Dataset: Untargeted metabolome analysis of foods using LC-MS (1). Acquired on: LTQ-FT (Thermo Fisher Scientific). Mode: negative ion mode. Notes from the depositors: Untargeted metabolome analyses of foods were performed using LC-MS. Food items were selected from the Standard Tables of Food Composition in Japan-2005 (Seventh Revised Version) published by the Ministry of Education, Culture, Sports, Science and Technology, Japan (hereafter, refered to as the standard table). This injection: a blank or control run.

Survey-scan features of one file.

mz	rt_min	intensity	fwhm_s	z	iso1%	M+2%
424.917	81.92	6.3e2	20	-	-	-
329.233	81.98	7.9e2	105	-	-	-
371.226	82.09	1.6e3	138	-	-	-
368.977	82.09	5.3e2	53	-	-	-
331.231	82.14	1.1e3	119	-	-	-
502.197	82.14	6.5e2	23	-	-	-
343.267	82.20	1.1e3	403	-	-	-
358.250	82.20	7.9e2	16	-	-	-
355.195	82.20	5.5e2	36	-	-	-
1104.777	82.25	8.7e2	72	-	-	-
313.239	82.31	1.7e3	294	-	-	-
392.977	82.31	1.4e3	23	-	-	-
552.406	82.31	1.0e3	42	-	-	-
690.499	82.36	1.9e3	52	-	-	-
789.135	82.36	1.5e3	53	-	-	-
552.398	82.36	1.3e3	53	-	-	-
311.223	82.36	1.2e3	223	-	-	-
285.207	82.36	9.7e2	91	-	-	-
1380.955	82.36	9.6e2	52	-	-	-
424.927	82.36	9.3e2	29	-	-	-
613.764	82.36	8.3e2	39	-	-	-
690.479	82.36	7.3e2	29	-	-	-
297.153	82.36	7.3e2	65	-	-	-
394.568	82.36	5.8e2	39	-	-	-
476.979	82.42	1.1e3	32	-	-	-
920.680	82.47	8.0e2	23	-	-	-
243.197	82.47	6.4e2	39	-	-	-
613.815	82.47	5.8e2	10	-	-	-
424.920	82.53	9.3e2	32	-	-	-
424.931	82.58	1.2e3	32	-	-	-
1343.897	82.58	1.2e3	29	-	-	-
394.579	82.58	1.1e3	13	-	-	-
502.188	82.58	9.9e2	58	-	-	-
784.448	82.58	9.7e2	13	-	-	-
550.141	82.58	9.1e2	19	-	-	-
804.506	82.58	8.5e2	19	-	-	-
854.489	82.58	8.2e2	29	-	-	-
1109.896	82.58	8.0e2	26	-	-	-
552.138	82.58	7.9e2	22	-	-	-
613.754	82.58	6.3e2	39	-	-	-
963.544	82.58	5.8e2	311	-	-	-
789.162	82.63	1.5e3	29	-	-	-
394.591	82.63	9.7e2	19	-	-	-
394.587	82.63	9.4e2	42	-	-	-
424.943	82.63	9.2e2	42	-	-	-
502.200	82.63	7.1e2	29	-	-	-
613.799	82.68	1.6e3	45	-	-	-
380.977	82.68	8.5e2	138	-	-	-
920.695	82.68	7.4e2	42	-	-	-
331.249	82.79	1.7e3	128	1	28	-
460.355	82.79	7.4e2	39	-	-	-
920.673	82.95	9.1e2	43	-	-	-
269.212	82.95	5.6e2	36	-	-	-
332.234	82.95	5.3e2	39	-	-	-
552.437	83.01	1.1e3	23	-	-	-
518.092	83.01	6.3e2	50	-	-	-
394.582	83.06	1.1e3	26	-	-	-
502.191	83.06	8.7e2	46	-	-	-
1104.801	83.06	7.0e2	43	-	-	-
605.446	83.12	6.6e2	39	-	-	-
313.220	83.12	6.3e2	43	-	-	-
789.149	83.17	1.6e3	33	-	-	-
552.412	83.17	1.5e3	55	-	-	-
424.935	83.17	1.0e3	65	-	-	-
460.345	83.17	9.1e2	33	-	-	-
297.243	83.17	7.6e2	20	-	-	-
403.252	83.23	1.5e3	145	-	-	-
327.218	83.23	7.6e2	56	-	-	-
315.254	83.28	8.0e2	92	-	-	-
340.239	83.28	7.1e2	121	-	-	-
273.207	83.28	5.6e2	85	-	-	-
255.197	83.34	1.3e3	89	-	-	-
552.400	83.34	7.1e2	20	-	-	-
613.808	83.40	1.7e3	20	-	-	-
789.176	83.40	1.4e3	47	-	-	-
552.428	83.40	1.0e3	13	-	-	-
326.188	83.40	5.3e2	158	-	-	-
329.233	83.45	8.9e2	56	-	-	-
424.941	83.50	8.9e2	20	-	-	-
358.250	83.56	1.1e3	85	-	-	-
325.220	83.56	9.9e2	198	-	-	-
425.240	83.56	7.5e2	89	-	-	-
613.824	83.67	1.5e3	17	-	-	-
690.558	83.67	1.3e3	13	-	-	-
394.606	83.67	9.2e2	30	-	-	-
502.227	83.67	6.2e2	40	-	-	-
331.249	83.73	1.4e3	17	-	-	-
552.440	83.73	1.2e3	39	-	-	-
1381.052	83.73	1.2e3	36	-	-	-
347.244	83.73	6.4e2	60	-	-	-
613.816	83.78	1.6e3	37	-	-	-
329.233	83.78	9.7e2	129	-	-	-
321.225	83.78	5.4e2	83	-	-	-
243.197	83.89	1.0e3	86	1	23	-
690.556	83.95	2.0e3	17	-	-	-
371.226	83.95	1.5e3	30	-	-	-
439.219	83.95	1.1e3	76	-	-	-
297.153	83.95	9.8e2	90	-	-	-
1104.861	83.95	8.6e2	23	-	-	-
241.181	83.95	6.6e2	109	-	-	-
424.959	84.01	9.4e2	33	-	-	-
550.141	84.06	1.1e3	23	-	-	-
804.506	84.06	1.0e3	16	1	47	-
424.936	84.06	9.6e2	63	-	-	-
1348.937	84.06	9.4e2	20	-	-	-
570.199	84.06	8.9e2	33	-	-	-
620.181	84.06	8.8e2	16	-	-	-
854.489	84.06	7.4e2	20	-	-	-
786.446	84.06	6.8e2	16	-	-	-
620.143	84.06	6.6e2	16	-	-	-
602.134	84.06	6.4e2	40	-	-	-
570.162	84.06	6.0e2	16	-	-	-
784.449	84.11	1.6e3	20	-	-	-
552.431	84.11	1.4e3	16	-	-	-
552.138	84.11	1.2e3	20	-	-	-
920.710	84.11	9.7e2	16	-	-	-
502.215	84.11	9.1e2	40	-	-	-
560.170	84.11	6.6e2	36	-	-	-
519.965	84.11	6.1e2	244	-	-	-
794.477	84.11	5.8e2	30	-	-	-
341.215	84.11	5.6e2	50	-	-	-
613.780	84.22	1.4e3	20	-	-	-
331.249	84.22	1.3e3	36	-	-	-
371.226	84.28	1.3e3	20	-	-	-
445.221	84.28	5.6e2	20	-	-	-
251.072	84.33	2.0e3	257	-	-	-
920.687	84.33	8.9e2	40	-	-	-
267.233	84.33	8.3e2	20	-	-	-
754.086	84.33	6.8e2	20	-	-	-
502.201	84.33	6.3e2	63	-	-	-
789.162	84.39	1.5e3	46	-	-	-
394.582	84.39	8.7e2	27	-	-	-
223.207	84.39	5.5e2	29	-	-	-
343.231	84.44	1.0e3	274	-	-	-
408.268	84.50	5.4e2	33	-	-	-
613.778	84.55	1.6e3	23	-	-	-
358.250	84.55	1.4e3	136	-	-	-
394.576	84.55	8.8e2	26	-	-	-
424.928	84.55	8.6e2	23	-	-	-
460.339	84.55	7.0e2	26	-	-	-
502.184	84.55	6.5e2	43	-	-	-
789.141	84.61	1.4e3	13	-	-	-
341.252	84.61	1.3e3	132	-	-	-
552.406	84.61	1.1e3	23	-	-	-
920.668	84.61	7.1e2	27	-	-	-
460.342	84.61	6.5e2	26	-	-	-
257.212	84.61	5.6e2	80	-	-	-
690.496	84.66	1.6e3	23	-	-	-
613.764	84.66	9.0e2	36	-	-	-
784.447	84.66	8.9e2	16	-	-	-
620.181	84.66	7.7e2	33	-	-	-
394.569	84.66	6.4e2	26	-	-	-
552.416	84.72	1.4e3	46	-	-	-
394.584	84.72	1.3e3	36	-	-	-
424.938	84.72	1.1e3	53	-	-	-
460.348	84.72	8.3e2	50	-	-	-
331.249	84.77	1.5e3	26	-	-	-
243.197	84.77	1.1e3	40	-	-	-
408.268	84.77	5.4e2	23	-	-	-
375.257	84.88	1.4e3	362	-	-	-
552.441	84.88	1.3e3	53	-	-	-
424.958	84.88	1.1e3	13	-	-	-
502.223	84.88	7.4e2	20	-	-	-
309.207	84.88	5.8e2	50	-	-	-
424.946	84.94	1.0e3	36	-	-	-
357.210	84.94	5.9e2	169	-	-	-
422.266	84.99	7.3e2	149	-	-	-
223.207	84.99	5.2e2	30	-	-	-
789.174	85.05	1.4e3	37	-	-	-
1381.020	85.05	1.2e3	20	-	-	-
394.593	85.05	9.3e2	53	-	-	-
854.489	85.05	7.5e2	17	1	49	-
460.357	85.05	6.8e2	47	-	-	-
613.805	85.10	1.8e3	23	-	-	-
552.425	85.10	1.3e3	23	-	-	-
920.700	85.10	8.6e2	23	-	-	-
359.262	85.16	1.7e3	86	-	-	-
223.207	85.16	5.2e2	34	-	-	-
299.259	85.27	1.8e3	225	-	-	-
331.249	85.27	1.6e3	33	-	-	-
371.226	85.27	1.4e3	96	-	-	-
325.220	85.27	1.2e3	156	-	-	-
411.234	85.27	8.8e2	106	-	-	-
315.254	85.33	8.9e2	83	-	-	-
470.243	85.33	5.7e2	186	-	-	-
321.226	85.33	5.4e2	34	-	-	-
325.238	85.33	5.4e2	34	-	-	-
1104.850	85.39	8.6e2	57	-	-	-
570.163	85.39	7.8e2	33	-	-	-
613.818	85.44	1.8e3	40	-	-	-
340.240	85.44	1.1e3	136	-	-	-
300.263	85.44	6.0e2	37	-	-	-
690.551	85.50	1.2e3	23	-	-	-
613.828	85.50	1.1e3	47	-	-	-
690.560	85.50	8.5e2	50	-	-	-
613.839	85.50	8.3e2	30	-	-	-
257.212	85.50	7.2e2	47	-	-	-
789.187	85.55	1.4e3	97	-	-	-
552.433	85.55	1.3e3	20	-	-	-
347.244	85.55	8.0e2	90	-	-	-
